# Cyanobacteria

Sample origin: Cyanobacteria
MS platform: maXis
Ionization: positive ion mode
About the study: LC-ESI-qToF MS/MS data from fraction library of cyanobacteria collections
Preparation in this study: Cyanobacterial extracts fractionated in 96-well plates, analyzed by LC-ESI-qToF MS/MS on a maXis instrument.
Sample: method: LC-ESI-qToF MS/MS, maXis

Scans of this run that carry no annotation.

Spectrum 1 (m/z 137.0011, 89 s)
- 62.067: 0.115
- 76.966: 0.066
- 97.994: 0.410
- 100.001: 0.074
- 106.848: 0.071
- 106.999: 1.000
- 107.102: 0.084
- 107.997: 0.101
- 108.853: 0.076
- 108.992: 0.081
- 116.004: 0.746
- 116.932: 0.067
- 120.000: 0.115
- 120.041: 0.066
- 121.041: 0.073
- 125.010: 0.209
- 126.974: 0.101
- 134.943: 0.081

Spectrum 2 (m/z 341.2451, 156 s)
- 193.080: 0.092
- 197.002: 0.086
- 200.084: 0.101
- 214.263: 0.088
- 219.979: 0.101
- 227.063: 0.092
- 235.084: 0.105
- 235.126: 0.090
- 236.848: 0.086
- 242.192: 0.092
- 261.056: 0.090
- 261.967: 0.155
- 266.012: 0.113
- 310.086: 0.105
- 332.861: 0.090
- 339.228: 0.099
- 339.261: 0.113
- 341.244: 1.000

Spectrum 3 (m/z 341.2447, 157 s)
- 154.860: 0.099
- 184.029: 0.133
- 199.986: 0.079
- 224.945: 0.082
- 237.083: 0.082
- 249.139: 0.084
- 252.237: 0.079
- 261.973: 0.158
- 262.033: 0.084
- 279.221: 0.118
- 297.298: 0.104
- 301.040: 0.087
- 305.212: 0.076
- 317.312: 0.079
- 321.920: 0.082
- 339.159: 0.081
- 339.217: 0.092
- 341.246: 1.000

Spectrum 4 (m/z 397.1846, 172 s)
- 177.091: 0.150
- 187.113: 0.207
- 195.095: 0.255
- 207.099: 0.181
- 237.069: 0.382
- 252.129: 0.154
- 300.105: 0.131
- 303.115: 0.135
- 307.114: 0.131
- 349.128: 0.247
- 353.155: 0.156
- 361.167: 0.160
- 363.162: 0.139
- 379.175: 0.154
- 381.189: 0.160
- 395.164: 0.249
- 395.220: 0.224
- 397.184: 1.000

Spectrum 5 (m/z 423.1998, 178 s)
- 105.031: 0.119
- 193.080: 0.142
- 219.060: 0.160
- 279.089: 0.176
- 289.104: 0.280
- 317.136: 0.143
- 318.133: 0.135
- 319.153: 0.247
- 347.185: 0.115
- 387.177: 0.201
- 389.192: 0.175
- 403.174: 0.127
- 405.186: 0.198
- 406.194: 0.128
- 408.203: 0.119
- 421.182: 0.336
- 421.218: 0.331
- 423.197: 1.000

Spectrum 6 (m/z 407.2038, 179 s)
- 138.965: 0.111
- 157.059: 0.107
- 223.059: 0.156
- 233.116: 0.123
- 249.098: 0.113
- 250.047: 0.119
- 277.134: 0.144
- 295.143: 0.121
- 301.139: 0.119
- 319.126: 0.117
- 321.135: 0.144
- 331.111: 0.158
- 382.230: 0.109
- 389.191: 0.160
- 391.165: 0.140
- 405.193: 0.414
- 405.224: 0.216
- 407.203: 1.000

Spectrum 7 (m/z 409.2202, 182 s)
- 193.083: 0.193
- 221.115: 0.194
- 229.118: 0.105
- 234.242: 0.111
- 235.068: 0.125
- 252.999: 0.099
- 265.146: 0.133
- 277.139: 0.676
- 293.136: 0.122
- 319.113: 0.110
- 320.118: 0.111
- 322.134: 0.130
- 360.678: 0.100
- 363.179: 0.097
- 375.211: 0.103
- 391.207: 0.164
- 407.209: 0.257
- 409.219: 1.000

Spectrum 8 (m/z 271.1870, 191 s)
- 117.074: 0.082
- 122.110: 0.095
- 130.996: 0.072
- 161.096: 0.080
- 162.136: 0.072
- 169.088: 0.080
- 173.055: 0.074
- 175.108: 0.107
- 176.068: 0.070
- 179.055: 0.089
- 197.052: 0.085
- 224.891: 0.074
- 229.216: 0.102
- 231.173: 0.085
- 234.038: 0.089
- 251.206: 0.089
- 253.142: 0.072
- 271.186: 1.000

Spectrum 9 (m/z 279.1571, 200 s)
- 100.937: 0.035
- 136.050: 0.029
- 149.092: 0.034
- 177.090: 0.031
- 191.077: 0.034
- 192.008: 0.031
- 193.117: 0.143
- 197.119: 0.031
- 203.103: 0.373
- 218.090: 0.028
- 229.077: 0.045
- 230.190: 0.030
- 232.989: 0.030
- 237.082: 0.037
- 259.167: 0.029
- 274.875: 0.029
- 277.140: 0.067
- 279.156: 1.000

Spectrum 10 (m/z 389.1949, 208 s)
- 175.069: 0.144
- 191.068: 0.696
- 192.072: 0.204
- 199.074: 0.249
- 205.083: 0.336
- 231.098: 0.853
- 232.100: 0.156
- 245.115: 0.712
- 246.117: 0.172
- 285.146: 0.381
- 303.119: 0.375
- 325.142: 0.197
- 343.150: 1.000
- 344.158: 0.184
- 345.158: 0.217
- 355.188: 0.176
- 387.165: 0.146
- 389.193: 0.582

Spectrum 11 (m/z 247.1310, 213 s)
- 107.054: 0.069
- 125.067: 0.087
- 133.031: 0.059
- 137.063: 0.061
- 145.978: 0.062
- 147.038: 0.062
- 147.082: 0.089
- 155.108: 0.066
- 159.969: 0.071
- 167.034: 0.071
- 180.074: 0.063
- 180.988: 0.063
- 187.028: 0.061
- 187.087: 0.060
- 188.055: 0.061
- 205.086: 0.146
- 207.076: 0.065
- 247.130: 1.000

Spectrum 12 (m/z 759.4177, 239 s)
- 139.034: 0.071
- 139.053: 0.043
- 145.825: 0.059
- 151.037: 0.074
- 152.042: 0.075
- 193.080: 0.090
- 199.070: 0.106
- 225.045: 0.044
- 287.163: 0.090
- 303.120: 0.274
- 304.127: 0.059
- 313.799: 0.044
- 357.199: 0.054
- 373.199: 0.067
- 391.208: 1.000
- 392.212: 0.150
- 393.221: 0.132
- 401.923: 0.045
